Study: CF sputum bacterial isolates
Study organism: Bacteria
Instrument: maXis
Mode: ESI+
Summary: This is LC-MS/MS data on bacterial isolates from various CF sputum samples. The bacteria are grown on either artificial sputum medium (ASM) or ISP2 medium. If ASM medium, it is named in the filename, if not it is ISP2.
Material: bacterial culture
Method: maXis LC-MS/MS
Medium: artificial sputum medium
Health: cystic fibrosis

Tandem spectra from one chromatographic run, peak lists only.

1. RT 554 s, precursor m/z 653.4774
MZ = 169.078,171.112,176.140,191.133,201.115,205.131,211.885,221.090,223.107,229.039,246.140,247.122,256.126,257.009,266.131,272.202,274.140,275.140,292.149,292.224,293.155,310.160,334.159,422.285,455.301,486.266,505.497,615.393
norm. int. = 155,171,199,211,152,155,155,165,208,165,441,158,174,152,183,168,332,227,1000,155,298,236,177,165,152,155,161,161

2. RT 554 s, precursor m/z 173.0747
MZ = 98.128,116.037,116.052,120.073,128.052,128.862,130.057,145.073,146.076,147.083,155.051,156.074,157.081,158.087,159.088,159.161,160.093,161.183,170.091
norm. int. = 357,243,254,276,184,319,205,205,189,286,238,313,276,276,724,173,1000,130,260

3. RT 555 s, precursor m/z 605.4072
MZ = 134.997,184.070,207.059,225.013,225.070,227.083,245.047,263.121,276.161,284.255,313.309,322.162,323.168,336.181,371.183,405.463,434.285,435.286,473.077,493.271,513.364,524.459,545.385,555.594,589.451,603.488,603.610,605.400
norm. int. = 124,95,103,95,93,97,101,87,184,124,93,230,87,133,116,89,220,112,89,176,87,103,108,95,91,137,124,1000

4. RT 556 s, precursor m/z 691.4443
MZ = 184.071,196.100,208.100,213.156,215.141,239.233,251.086,269.093,270.103,288.197,308.162,311.295,313.268,339.281,351.340,367.200,521.335,551.503,551.561,552.503,563.365,564.352,579.319,688.482,689.496,689.576,689.594,691.438
norm. int. = 180,180,216,198,201,216,208,226,435,187,180,240,297,219,177,208,201,420,258,307,261,198,194,350,180,208,184,1000

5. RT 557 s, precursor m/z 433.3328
MZ = 149.017,149.830,154.993,162.998,165.156,181.023,184.876,217.186,219.084,256.105,261.068,275.130,311.299,322.141,360.182,371.016,371.246,395.207,407.174,431.217,431.440
norm. int. = 1000,96,331,217,185,236,210,83,357,261,350,376,299,115,261,172,217,191,268,331,140

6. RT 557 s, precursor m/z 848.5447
MZ = 184.071,185.071,197.787,217.098,263.232,276.197,284.286,372.097,374.985,413.261,414.270,429.256,435.225,455.309,469.343,483.249,485.404,685.650,686.645,721.482,762.519,774.816,780.547,781.554,788.527,817.539,845.549,845.609
norm. int. = 246,241,246,294,241,193,250,202,197,408,193,219,241,522,324,241,193,215,197,259,460,206,1000,829,206,211,211,303

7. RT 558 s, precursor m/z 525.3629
MZ = 141.155,156.070,157.837,162.056,174.140,190.120,225.068,236.127,253.137,257.039,283.259,285.146,286.144,287.142,309.140,313.180,314.198,315.168,337.215,340.348,353.155,379.273,402.685,445.293,464.373,482.279,492.543,522.603
norm. int. = 297,291,337,250,291,291,314,250,267,360,488,866,273,267,407,1000,424,273,291,273,262,273,314,291,238,256,291,297

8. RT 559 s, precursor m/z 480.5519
MZ = 94.079,123.107,174.011,174.928,220.169,222.104,223.122,240.960,254.284,261.099,261.868,284.326,299.055,303.212,339.164,369.357,380.199,384.209,396.909,405.777,420.798,428.135,438.743,439.393,460.181,463.794,478.533,480.548
norm. int. = 113,93,64,50,41,55,60,76,57,71,52,71,66,71,66,50,80,97,55,50,41,88,47,79,60,66,126,1000

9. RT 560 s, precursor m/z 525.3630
MZ = 105.072,148.101,165.156,179.137,235.163,237.226,239.234,240.235,242.284,255.262,263.203,276.735,283.247,285.144,285.170,286.150,297.141,313.178,314.187,322.247,329.206,422.236,428.283,456.309,458.360,492.546,509.254,522.595
norm. int. = 257,177,236,203,363,207,207,190,190,194,186,169,232,1000,249,198,203,844,342,177,228,236,186,181,186,207,190,194

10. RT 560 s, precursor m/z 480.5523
MZ = 89.052,137.128,155.136,215.947,219.172,243.928,256.258,257.297,258.147,270.312,280.304,293.326,301.161,311.123,319.275,327.317,333.021,336.355,337.224,337.400,405.328,405.753,409.178,416.292,434.315,451.917,478.428,480.548
norm. int. = 107,123,80,101,99,78,103,80,81,121,87,87,99,109,91,87,103,101,91,78,87,103,86,83,76,101,86,1000

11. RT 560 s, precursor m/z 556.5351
MZ = 123.037,127.055,173.817,220.074,224.235,235.046,251.052,270.275,271.277,282.724,283.258,284.261,288.302,311.291,312.294,313.296,314.064,325.308,355.058,368.413,407.843,436.046,450.282,454.288,503.411,514.443,554.550,556.530
norm. int. = 86,73,87,86,96,78,82,382,92,92,406,148,76,1000,206,79,92,82,75,90,82,81,75,105,73,79,347,246

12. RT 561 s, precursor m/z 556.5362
MZ = 97.114,136.923,176.167,243.723,270.272,271.281,280.164,283.259,284.296,298.304,301.295,306.769,311.288,312.294,313.296,343.195,359.076,372.196,372.227,381.310,387.230,455.309,456.320,512.915,514.701,515.992,554.549,554.606
norm. int. = 128,144,98,125,353,116,118,674,125,267,121,98,1000,408,118,114,102,98,116,114,121,189,102,109,137,114,622,112

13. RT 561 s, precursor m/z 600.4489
MZ = 93.057,99.029,147.098,161.055,172.832,177.114,192.133,197.082,207.059,222.134,225.071,226.071,226.951,235.064,243.089,264.127,266.271,299.155,302.152,311.151,313.327,319.218,411.274,426.346,514.746,565.789,598.579,598.620
norm. int. = 132,135,130,122,148,183,122,160,873,140,1000,260,135,122,219,249,158,178,140,145,130,125,160,150,137,145,130,224

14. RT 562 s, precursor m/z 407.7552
MZ = 125.004,126.999,133.077,157.018,181.026,184.068,186.997,188.920,195.020,207.136,208.990,212.024,223.092,225.088,229.089,239.228,241.031,274.034,281.999,334.184,336.180,337.167,337.197,338.197,341.229,355.208,376.253,387.234
norm. int. = 386,343,421,414,421,800,329,400,350,371,350,336,343,464,343,571,379,329,371,400,386,679,622,343,379,1000,436,371

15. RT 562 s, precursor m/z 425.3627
MZ = 120.864,158.989,162.125,163.010,167.036,175.107,183.855,184.065,189.115,197.110,205.975,214.914,221.947,223.092,225.987,226.035,263.997,312.842,337.201,344.195,349.233,357.137,365.240,374.788,381.391,408.366,423.234,425.359
norm. int. = 91,91,93,77,82,97,75,106,84,73,79,72,66,118,86,72,86,68,183,77,75,75,82,108,88,104,73,1000

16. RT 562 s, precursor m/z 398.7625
MZ = 96.083,124.993,129.980,137.128,159.006,163.006,184.068,190.035,199.067,203.854,206.985,212.996,243.726,258.041,259.116,262.135,271.973,272.916,296.292,319.187,321.223,335.010,337.200,338.200,339.217,347.150,348.783,355.211
norm. int. = 205,212,160,150,154,147,235,167,136,212,171,184,167,160,140,167,160,198,181,450,140,143,1000,177,205,154,167,307

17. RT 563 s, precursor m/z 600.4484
MZ = 105.024,145.116,151.106,156.988,163.064,165.049,175.110,179.065,188.104,207.056,221.141,225.074,264.122,266.142,299.143,310.720,311.144,311.214,311.297,349.236,355.202,366.141,394.432,417.153,478.228,497.834,515.256,559.381
norm. int. = 163,196,173,213,163,189,176,392,186,186,169,1000,302,179,438,156,203,169,206,163,173,189,173,156,163,226,166,183

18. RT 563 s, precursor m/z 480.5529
MZ = 109.097,110.064,123.108,138.092,142.043,187.022,203.141,219.178,234.098,244.258,283.220,310.888,311.285,315.229,323.219,336.366,337.199,353.166,389.806,399.275,407.820,434.813,443.330,464.167,475.283,477.380,478.514,480.548
norm. int. = 168,146,152,124,121,208,165,140,134,134,137,149,121,189,155,115,161,146,118,177,137,121,118,134,168,165,140,1000

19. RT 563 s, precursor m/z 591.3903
MZ = 193.097,193.127,195.062,211.062,213.069,214.080,223.057,229.066,247.155,290.190,293.211,300.881,313.176,327.340,336.318,363.216,376.210,478.324,481.262,490.299,531.351,533.378,546.209,575.489,588.547,589.388,589.543,591.386
norm. int. = 255,312,234,234,510,286,281,271,307,240,266,260,271,458,323,250,250,266,286,276,255,318,307,281,1000,302,453,838

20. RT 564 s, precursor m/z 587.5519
MZ = 133.084,181.052,195.063,207.065,209.074,211.056,213.014,214.078,221.127,223.105,256.255,258.134,272.085,285.136,291.171,299.258,328.157,328.337,346.165,349.114,350.707,478.329,551.528,576.742,584.562,585.375,585.567,587.545
norm. int. = 163,145,134,140,160,137,134,157,224,142,148,172,157,174,142,169,160,151,192,163,137,192,142,142,314,241,238,1000

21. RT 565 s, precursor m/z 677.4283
MZ = 104.100,148.101,157.103,159.147,221.136,226.958,239.085,239.967,253.143,306.122,307.171,309.277,320.148,321.141,337.846,344.210,346.317,362.190,372.366,375.945,417.292,479.161,535.407,651.241,674.448,674.487,674.521,677.419
norm. int. = 320,246,261,310,266,276,1000,251,276,232,241,246,325,251,241,286,261,241,276,261,232,236,266,241,305,591,414,675

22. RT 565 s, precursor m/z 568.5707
MZ = 95.084,133.077,158.959,169.988,172.103,183.979,193.039,193.059,235.065,250.079,283.260,284.289,285.300,299.307,302.298,310.303,311.292,312.325,313.325,329.340,439.256,455.248,478.342,547.531,563.380,565.618,566.630,568.566
norm. int. = 169,220,152,125,125,132,135,127,139,135,357,577,279,164,142,135,271,430,235,135,132,135,132,132,127,403,335,1000

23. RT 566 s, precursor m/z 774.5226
MZ = 106.910,130.930,147.110,179.106,184.067,185.072,187.085,295.125,331.278,338.124,339.142,385.270,386.264,435.146,477.329,478.334,479.317,491.291,502.317,502.346,575.504,597.485,630.540,721.481,755.905,756.547,758.568,770.563
norm. int. = 173,173,155,194,1000,254,185,507,155,143,179,149,191,152,161,287,149,158,146,212,200,328,200,346,161,221,197,152

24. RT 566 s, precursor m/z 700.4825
MZ = 114.068,120.113,133.077,149.130,155.095,163.145,184.068,185.066,195.146,283.127,303.136,308.082,321.156,327.930,337.101,339.329,349.356,364.256,419.237,440.788,455.303,502.324,536.494,563.521,588.372,660.182,697.395,697.658
norm. int. = 307,320,353,313,367,293,1000,280,280,373,413,353,427,353,307,293,327,333,307,293,307,447,313,273,413,273,373,340

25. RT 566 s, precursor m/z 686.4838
MZ = 133.078,181.087,244.128,249.067,251.088,252.095,254.097,257.077,269.096,270.113,272.092,272.130,280.158,285.240,290.141,293.075,295.177,308.146,310.156,311.295,312.322,325.167,326.206,437.286,478.326,549.526,659.528,683.462
norm. int. = 290,196,171,227,1000,402,175,178,469,196,175,210,231,199,252,192,178,430,196,171,175,287,171,203,210,168,199,175

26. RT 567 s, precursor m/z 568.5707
MZ = 135.074,146.088,168.071,185.079,229.030,249.170,251.228,253.067,258.262,271.957,282.275,283.250,283.281,284.289,286.307,299.307,309.284,310.309,312.327,329.170,330.187,337.115,446.726,470.653,478.320,566.481,566.554,566.626
norm. int. = 348,246,280,270,290,328,246,251,261,266,454,502,251,976,256,386,304,676,1000,802,541,353,280,251,246,251,275,763

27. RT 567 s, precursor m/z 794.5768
MZ = 115.071,133.077,146.977,162.947,184.067,200.135,200.944,218.049,227.202,292.125,311.295,323.119,330.210,361.164,364.290,476.181,476.307,482.353,532.849,575.509,598.480,653.549,721.504,734.338,737.458,748.496,758.564,780.550
norm. int. = 386,304,310,519,1000,399,304,367,329,310,316,456,348,361,323,323,310,392,335,297,323,380,525,297,487,348,614,323

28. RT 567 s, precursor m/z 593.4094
MZ = 119.079,193.044,213.067,214.240,229.068,233.122,239.185,244.087,264.117,267.178,283.274,285.146,310.902,312.289,318.231,325.240,336.321,413.177,431.493,479.265,521.380,531.349,533.362,535.314,590.573,591.253,591.291,591.384
norm. int. = 116,133,188,116,135,128,154,118,125,120,128,135,118,116,120,125,123,130,137,277,118,200,130,135,147,128,137,1000

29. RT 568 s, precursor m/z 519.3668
MZ = 91.044,113.124,119.075,121.059,145.121,177.103,184.071,191.104,215.133,221.186,225.064,232.898,250.146,251.156,278.135,296.158,298.158,333.178,339.223,377.203,409.243,415.351,484.720,515.957,516.513,517.209,517.368,519.365
norm. int. = 103,94,100,84,103,100,103,105,86,103,86,103,130,92,119,84,86,94,109,94,84,98,128,92,86,90,86,1000

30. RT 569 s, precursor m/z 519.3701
MZ = 116.106,121.094,124.077,142.939,153.067,163.082,174.934,177.183,181.049,184.074,212.239,223.081,239.093,250.140,295.109,296.149,305.215,316.187,345.196,404.165,407.238,408.248,420.354,463.311,472.426,516.387,517.455,519.365
norm. int. = 103,93,88,97,81,110,81,78,112,83,90,79,79,303,95,83,79,79,78,95,198,276,95,76,76,78,79,1000

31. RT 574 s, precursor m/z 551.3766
MZ = 97.092,129.982,133.081,184.079,187.027,193.152,226.987,249.252,249.940,261.180,270.272,283.254,297.274,298.310,311.161,311.286,312.168,313.175,314.182,315.175,432.108,478.324,534.347,546.744,548.452,548.522,548.615,551.371
norm. int. = 205,201,201,235,248,192,226,201,214,273,209,316,201,235,1000,231,363,577,179,252,248,197,192,209,188,239,205,419

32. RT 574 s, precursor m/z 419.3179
MZ = 48.042,81.086,124.995,146.970,149.019,150.017,163.005,166.060,167.012,170.985,171.003,185.011,188.997,213.031,215.004,217.109,224.128,255.977,257.201,260.755,302.017,316.947,319.201,341.299,365.141,384.276,416.301,417.413
norm. int. = 345,388,396,403,1000,317,266,353,281,331,396,374,324,338,252,309,345,374,324,259,266,324,288,302,309,388,295,295

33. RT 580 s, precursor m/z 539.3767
MZ = 100.066,224.817,238.144,239.235,240.236,256.263,260.133,267.264,283.263,284.266,285.240,299.163,300.163,301.158,311.291,312.167,313.180,314.178,315.181,323.088,323.113,337.205,399.169,432.863,494.875,536.576,537.580,539.373
norm. int. = 77,78,104,175,99,302,78,80,78,154,95,1000,311,90,182,92,766,227,83,105,99,89,254,100,94,165,122,297

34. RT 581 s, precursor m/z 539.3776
MZ = 92.885,104.950,157.985,215.232,225.237,225.745,239.231,250.180,256.260,263.199,264.211,267.264,268.269,284.290,298.158,298.343,299.163,300.166,301.169,311.295,313.180,314.178,315.178,420.244,462.823,536.429,536.579,539.371
norm. int. = 167,154,118,147,131,139,144,136,414,128,128,225,167,340,128,128,1000,450,128,257,717,348,175,149,162,128,196,547

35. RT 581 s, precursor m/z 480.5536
MZ = 97.093,115.111,133.081,166.111,198.142,223.054,228.266,242.278,256.296,284.340,301.192,311.292,315.148,331.799,348.876,374.345,399.367,408.367,416.459,435.470,437.494,438.381,442.301,445.377,456.378,471.086,478.472,480.549
norm. int. = 44,44,92,47,37,49,40,36,43,38,42,38,38,43,36,43,38,36,49,43,42,35,41,35,41,48,36,1000

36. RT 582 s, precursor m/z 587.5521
MZ = 109.093,123.108,145.092,147.096,173.125,177.111,197.118,200.138,207.059,215.965,241.106,256.260,259.116,268.090,270.316,273.133,313.286,323.291,333.160,385.330,399.235,402.953,459.302,552.505,554.888,565.378,585.555,587.546
norm. int. = 59,63,67,76,63,59,62,63,110,68,65,59,65,67,58,61,66,71,63,57,65,61,57,68,62,63,67,1000

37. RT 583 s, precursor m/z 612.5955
MZ = 124.112,125.098,149.037,150.838,177.109,197.088,229.998,231.869,239.053,239.103,240.075,241.276,267.094,276.122,281.181,283.264,299.059,310.229,311.297,328.317,329.323,355.075,357.063,393.078,415.027,504.292,610.160,612.593
norm. int. = 128,145,110,119,132,139,119,128,248,107,107,148,152,215,123,141,148,125,192,242,114,237,128,110,110,114,132,1000

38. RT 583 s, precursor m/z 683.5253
MZ = 133.083,158.060,164.092,177.088,180.079,224.128,226.074,233.076,244.121,251.087,259.142,261.141,269.098,283.250,290.132,290.204,306.136,307.823,308.147,309.146,319.183,371.157,381.197,455.278,519.363,554.916,641.413,680.602
norm. int. = 197,204,178,171,168,171,161,168,306,480,164,168,339,161,306,184,181,184,1000,368,171,168,181,168,171,220,174,243

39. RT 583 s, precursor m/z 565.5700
MZ = 158.911,200.099,211.914,214.838,223.015,237.278,257.029,258.275,281.285,282.280,283.257,284.292,296.319,299.300,302.305,306.749,309.323,310.309,311.290,312.321,313.208,313.325,313.359,315.183,327.333,329.171,562.496,563.360
norm. int. = 153,167,201,184,176,147,150,156,292,654,538,1000,145,303,147,164,232,623,915,756,159,244,150,147,235,241,198,161

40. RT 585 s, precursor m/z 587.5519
MZ = 129.084,138.071,165.084,169.001,169.083,179.063,187.019,193.108,200.026,256.270,284.286,300.288,383.247,389.213,419.892,470.308,519.378,520.381,522.380,537.636,540.232,552.495,561.835,570.341,584.557,585.380,585.413,587.544
norm. int. = 91,78,78,75,99,88,69,102,95,100,95,94,78,72,72,95,78,86,81,70,70,81,113,88,172,99,77,1000

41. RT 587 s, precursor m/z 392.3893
MZ = 124.105,128.946,130.153,149.017,156.139,165.156,168.037,169.806,173.125,174.986,184.160,191.993,192.956,198.185,212.134,226.213,238.198,238.220,245.223,254.245,281.265,296.288,308.296,321.223,336.370,350.338,390.243,392.388
norm. int. = 222,276,320,202,241,241,241,202,276,202,241,281,261,276,232,493,212,207,276,281,256,286,207,261,281,212,232,1000

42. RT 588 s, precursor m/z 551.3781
MZ = 69.989,71.989,80.973,116.012,133.077,177.108,184.068,188.096,220.793,250.243,261.179,263.194,269.160,279.180,281.209,293.181,298.358,311.164,312.166,313.178,314.180,356.067,367.163,385.217,405.277,497.485,548.375,551.376
norm. int. = 62,62,70,68,113,80,62,64,74,60,203,156,64,64,73,61,60,613,346,1000,290,66,64,62,78,69,61,283

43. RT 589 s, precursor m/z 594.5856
MZ = 97.057,98.885,151.087,155.006,171.116,199.132,203.204,233.071,259.158,262.100,264.120,276.125,283.261,311.306,312.329,313.191,338.339,339.366,339.740,341.297,356.345,407.218,450.300,477.921,591.496,592.365,592.641,594.588
norm. int. = 276,304,287,276,298,425,309,282,293,486,1000,348,680,343,381,276,751,376,332,315,547,282,293,282,442,298,293,961

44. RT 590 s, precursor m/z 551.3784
MZ = 151.138,162.117,166.086,177.111,208.103,214.086,253.251,261.183,262.187,263.203,270.277,271.144,271.288,278.114,310.299,311.162,313.176,314.179,315.183,331.108,349.267,355.068,441.297,504.363,513.299,531.501,549.328,551.374
norm. int. = 88,139,137,233,102,94,100,122,108,137,257,100,88,106,90,982,1000,229,108,110,114,94,108,96,86,129,94,537

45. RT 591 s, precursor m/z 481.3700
MZ = 129.971,133.078,193.119,227.033,228.266,263.193,282.277,284.263,284.330,288.204,309.739,313.176,325.983,329.177,334.359,345.211,358.880,368.086,387.802,389.823,419.212,439.381,444.379,463.328,478.381,478.781,479.330,481.367
norm. int. = 394,532,468,479,543,755,553,564,340,766,436,979,479,681,415,458,468,511,447,436,500,415,372,415,521,383,340,1000

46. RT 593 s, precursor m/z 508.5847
MZ = 156.082,216.899,238.902,248.098,249.133,256.252,256.297,259.803,278.865,280.868,288.096,306.930,337.269,347.403,361.195,363.793,399.462,407.142,417.906,426.927,442.402,472.205,472.962,489.797,493.256,495.782,506.455,506.566
norm. int. = 500,427,382,582,327,500,346,382,291,309,464,437,364,364,409,346,418,400,527,637,518,400,346,382,409,582,400,1000

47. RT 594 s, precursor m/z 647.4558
MZ = 127.037,130.151,133.080,141.172,145.131,159.095,169.118,178.111,221.106,226.949,236.063,297.341,315.162,358.240,369.240,379.231,389.234,390.350,411.255,435.325,533.393,535.320,535.349,539.373,617.016,644.516,644.607,645.499
norm. int. = 1000,746,760,662,774,704,831,831,831,746,887,789,887,774,704,746,690,732,789,676,718,915,817,859,718,746,676,690

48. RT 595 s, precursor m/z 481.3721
MZ = 65.009,116.931,151.073,167.059,177.160,201.227,256.294,256.995,258.941,259.787,263.194,264.204,281.211,282.207,303.227,312.167,313.178,314.183,317.016,335.934,371.185,391.148,406.416,407.893,444.493,454.846,478.774,481.368
norm. int. = 84,60,55,57,46,76,93,60,55,46,392,86,55,48,52,83,183,67,69,63,49,47,48,52,72,63,63,1000

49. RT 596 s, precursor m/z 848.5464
MZ = 177.109,226.949,273.186,279.091,299.052,309.183,330.255,347.136,357.052,371.104,372.102,385.405,393.284,429.101,429.257,475.246,481.383,502.353,598.945,642.140,666.632,688.650,780.548,781.557,845.615,845.629,846.531,846.621
norm. int. = 184,158,173,153,216,144,190,193,147,167,245,161,161,147,153,147,205,147,144,144,239,150,1000,755,334,302,268,236

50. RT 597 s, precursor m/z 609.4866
MZ = 64.058,79.065,121.061,129.086,135.074,159.135,174.121,181.049,204.135,220.223,221.044,239.091,245.145,251.150,252.176,265.247,276.117,281.052,283.258,292.207,299.160,313.265,319.223,320.230,413.432,539.369,607.427,607.868
norm. int. = 191,194,194,216,216,205,187,216,555,226,201,198,198,237,226,216,1000,208,307,201,343,184,187,304,187,459,198,194

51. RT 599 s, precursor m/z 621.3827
MZ = 115.026,115.047,120.069,135.111,181.046,220.128,221.136,227.203,233.180,263.200,270.954,313.179,314.182,315.165,316.183,335.211,335.237,343.203,356.280,415.238,476.798,483.840,553.387,553.459,554.393,618.508,618.657,619.498
norm. int. = 56,56,46,61,50,49,47,54,58,46,51,1000,143,77,46,69,49,47,54,61,54,61,645,48,183,73,70,49
